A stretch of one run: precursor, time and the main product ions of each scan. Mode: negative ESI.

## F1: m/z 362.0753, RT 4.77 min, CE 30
Ion m/z  Abundance
59.016  100
72.994  28
216.999  96

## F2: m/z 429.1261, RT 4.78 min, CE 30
Ion m/z  Abundance
59.014  16
61.988  73
72.993  100
279.081  34

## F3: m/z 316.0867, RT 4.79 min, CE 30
Ion m/z  Abundance
61.989  100

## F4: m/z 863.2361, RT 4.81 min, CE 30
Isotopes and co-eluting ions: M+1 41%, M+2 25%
Ion m/z  Abundance
787.208  2
787.260  2
845.238  1
863.244  100

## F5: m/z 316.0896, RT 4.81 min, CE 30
Ion m/z  Abundance
61.988  100

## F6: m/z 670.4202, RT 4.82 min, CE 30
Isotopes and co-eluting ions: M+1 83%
Ion m/z  Abundance
495.306  1
626.389  25
626.406  13
670.424  100

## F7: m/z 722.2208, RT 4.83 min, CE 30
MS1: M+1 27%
Ion m/z  Abundance
441.215  3
471.229  14
592.241  5
594.242  4
594.271  15
601.201  2
612.291  10
626.230  12
626.300  2
644.230  4
644.258  8
660.228  4
670.234  2
670.428  2
678.239  3
704.195  10
704.236  12
722.225  100

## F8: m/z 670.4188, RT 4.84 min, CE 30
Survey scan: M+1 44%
Ion m/z  Abundance
626.339  2
626.375  10
626.402  21
670.425  100

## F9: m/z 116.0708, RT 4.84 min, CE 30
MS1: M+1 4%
Ion m/z  Abundance
99.928  100

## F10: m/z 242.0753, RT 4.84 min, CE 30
Ion m/z  Abundance
61.989  100

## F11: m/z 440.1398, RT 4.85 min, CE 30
Ion m/z  Abundance
186.053  15
211.106  12
348.087  21
380.121  22
440.145  100

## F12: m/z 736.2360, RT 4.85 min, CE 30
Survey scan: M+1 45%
Ion m/z  Abundance
626.283  3
658.241  6
670.320  4
736.231  100

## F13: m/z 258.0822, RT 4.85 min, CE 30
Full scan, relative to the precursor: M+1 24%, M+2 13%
Ion m/z  Abundance
59.013  17
61.990  30
116.075  100
157.980  19
198.063  7

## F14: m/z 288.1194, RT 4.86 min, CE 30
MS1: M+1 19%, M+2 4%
Ion m/z  Abundance
124.041  85
172.118  100

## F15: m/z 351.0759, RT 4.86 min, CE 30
Ion m/z  Abundance
154.016  19
224.050  8
253.111  22
317.089  100

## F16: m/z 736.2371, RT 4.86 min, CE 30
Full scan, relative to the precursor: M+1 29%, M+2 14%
Ion m/z  Abundance
116.069  5
626.287  9
658.267  11
692.227  10
736.234  100

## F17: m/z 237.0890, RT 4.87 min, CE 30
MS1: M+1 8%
Ion m/z  Abundance
61.991  6
79.957  27
114.970  11
158.960  100
176.970  8
237.092  32

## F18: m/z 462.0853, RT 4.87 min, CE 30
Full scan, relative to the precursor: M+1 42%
Ion m/z  Abundance
61.988  29
96.956  16
96.961  20
240.999  100
264.025  26
282.030  14
282.157  14
361.033  23
366.093  23
366.113  81
444.080  85

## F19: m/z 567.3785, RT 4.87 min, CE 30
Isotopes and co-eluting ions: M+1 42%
Ion m/z  Abundance
242.142  5
355.220  3
567.385  100

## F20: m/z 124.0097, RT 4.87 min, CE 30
Ion m/z  Abundance
57.977  9
61.989  100
79.958  5

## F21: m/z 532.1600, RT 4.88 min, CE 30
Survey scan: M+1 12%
Ion m/z  Abundance
61.989  100

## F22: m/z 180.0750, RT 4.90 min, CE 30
Ion m/z  Abundance
59.014  100
60.019  49
66.002  35
71.016  36
72.013  81
79.956  15
90.971  25
119.052  47

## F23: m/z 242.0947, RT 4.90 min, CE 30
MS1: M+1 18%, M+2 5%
Ion m/z  Abundance
61.989  100
124.010  25

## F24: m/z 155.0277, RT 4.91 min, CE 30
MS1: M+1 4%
Ion m/z  Abundance
59.014  100
76.970  8
136.939  4

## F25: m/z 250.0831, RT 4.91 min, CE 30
Ion m/z  Abundance
65.998  15
67.030  23
94.028  100
107.042  19
218.124  42
235.122  58

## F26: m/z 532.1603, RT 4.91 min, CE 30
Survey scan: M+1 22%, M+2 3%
Ion m/z  Abundance
61.990  100

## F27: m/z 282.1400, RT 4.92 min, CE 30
Ion m/z  Abundance
42.004  7
59.015  17
61.988  100
139.044  13
167.072  14
197.921  8

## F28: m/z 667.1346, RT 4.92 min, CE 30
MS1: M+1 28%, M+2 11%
Ion m/z  Abundance
667.139  100

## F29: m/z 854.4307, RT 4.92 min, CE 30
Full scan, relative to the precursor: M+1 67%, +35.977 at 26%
Ion m/z  Abundance
667.135  14
668.328  6
824.402  38
824.435  100
836.382  14
836.426  6
836.475  6
854.432  83

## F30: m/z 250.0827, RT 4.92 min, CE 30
Ion m/z  Abundance
61.991  43
94.031  53
218.128  100

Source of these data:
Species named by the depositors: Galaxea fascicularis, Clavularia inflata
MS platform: ABI Sciex 6600 TripleTOF
Preparation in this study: Frozen holobiont ground, extracted with methanol/acetonitrile/water (2:2:1), dried, reconstituted in acetonitrile/water; HILIC (BEH Amide) LC-MS/MS on TripleTOF 6600, IDA, positive and negative modes.
This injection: time: 72 h; method: HILIC, negative mode; treatment: control (27 °C); material: whole coral holobiont
Project: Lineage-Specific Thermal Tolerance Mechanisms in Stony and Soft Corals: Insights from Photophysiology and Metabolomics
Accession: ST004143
